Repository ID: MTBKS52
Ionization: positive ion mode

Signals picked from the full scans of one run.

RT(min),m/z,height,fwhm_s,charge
16.27,620.617,3.2e1,11,-
16.27,540.555,2.5e1,2,-
16.27,183.969,9.1e0,9,-
16.28,102.127,3.1e1,4,-
16.28,588.557,2.4e1,11,-
16.28,512.525,2.0e1,4,-
16.28,124.089,1.2e1,10,-
16.28,359.241,1.0e1,2,-
16.29,564.563,3.6e1,6,-
16.29,538.534,3.0e1,2,-
16.29,595.597,1.9e1,8,-
16.29,522.499,1.4e1,3,-
16.29,634.640,2.6e1,6,-
16.29,524.516,2.3e1,4,-
16.29,605.580,1.9e1,5,-
16.29,145.992,9.2e0,6,-
16.30,594.605,3.5e1,4,-
16.31,182.193,2.4e1,7,-
16.31,113.016,2.2e1,13,-
16.31,105.958,2.1e1,6,-
16.31,602.578,2.1e1,4,-
16.31,591.571,1.9e1,5,-
16.31,638.670,1.7e1,5,-
16.31,101.510,1.5e1,6,-
16.31,170.096,8.1e0,5,-
16.31,601.562,6.1e0,4,-
16.32,223.989,3.1e1,6,-
16.32,273.175,2.5e1,4,-
16.32,644.624,2.0e1,4,-
16.32,482.473,1.3e1,3,-
16.32,700.654,1.0e1,5,-
16.32,171.150,9.1e0,5,-
16.32,523.491,8.2e0,3,-
16.32,224.998,8.1e0,5,-
16.33,684.661,1.0e1,4,-
16.33,114.020,6.1e0,5,-
16.34,554.568,2.7e1,7,-
16.34,656.615,1.6e1,3,-
16.34,603.574,1.4e1,4,-
16.34,612.546,1.0e1,3,-
